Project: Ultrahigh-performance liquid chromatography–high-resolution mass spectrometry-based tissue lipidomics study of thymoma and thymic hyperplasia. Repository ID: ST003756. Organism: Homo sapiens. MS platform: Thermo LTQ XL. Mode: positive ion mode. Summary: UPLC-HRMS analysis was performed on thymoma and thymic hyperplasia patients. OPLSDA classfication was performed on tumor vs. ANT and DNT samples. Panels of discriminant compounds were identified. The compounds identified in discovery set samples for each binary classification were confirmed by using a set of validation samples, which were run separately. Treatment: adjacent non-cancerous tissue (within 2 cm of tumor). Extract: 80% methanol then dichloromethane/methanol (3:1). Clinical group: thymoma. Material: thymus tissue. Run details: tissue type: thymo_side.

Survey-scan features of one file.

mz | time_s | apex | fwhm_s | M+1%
132.101 | 12 | 6.2e4 | 7 | -
196.843 | 12 | 4.2e3 | 9 | -
273.493 | 12 | 3.0e3 | 18 | -
145.169 | 17 | 5.0e4 | 19 | -
123.055 | 19 | 3.5e4 | 17 | -
111.091 | 22 | 6.5e4 | 12 | -
116.143 | 22 | 3.6e4 | 21 | -
400.167 | 29 | 9.5e3 | 8 | 53
636.397 | 29 | 7.3e3 | 6 | -
511.306 | 29 | 4.9e3 | 4 | -
162.112 | 30 | 3.1e4 | 7 | -
482.189 | 30 | 9.6e3 | 8 | -
436.167 | 30 | 8.9e3 | 4 | -
555.332 | 30 | 7.6e3 | 5 | -
527.207 | 30 | 7.4e3 | 7 | -
577.345 | 30 | 7.3e3 | 4 | -
599.358 | 30 | 6.1e3 | 6 | -
592.369 | 30 | 5.5e3 | 5 | -
520.330 | 31 | 4.2e4 | 6 | 27
128.143 | 31 | 3.6e4 | 5 | -
204.123 | 31 | 3.0e4 | 5 | -
120.101 | 31 | 2.7e4 | 4 | -
162.149 | 31 | 2.5e4 | 5 | -
194.138 | 31 | 1.6e4 | 5 | -
107.966 | 31 | 1.4e4 | 4 | -
113.070 | 31 | 1.3e4 | 4 | -
358.199 | 31 | 1.0e4 | 5 | -
192.122 | 31 | 7.3e3 | 4 | -
562.359 | 31 | 6.0e3 | 5 | -
496.319 | 31 | 4.9e3 | 4 | -
239.149 | 32 | 6.7e4 | 6 | -
345.271 | 32 | 6.4e4 | 5 | -
118.122 | 32 | 6.1e4 | 5 | -
137.045 | 32 | 4.8e4 | 5 | -
155.154 | 32 | 4.2e4 | 5 | -
268.181 | 32 | 2.8e4 | 6 | -
148.096 | 32 | 2.6e4 | 5 | -
284.207 | 32 | 2.4e4 | 6 | -
114.066 | 32 | 2.3e4 | 6 | -
182.103 | 32 | 1.9e4 | 4 | -
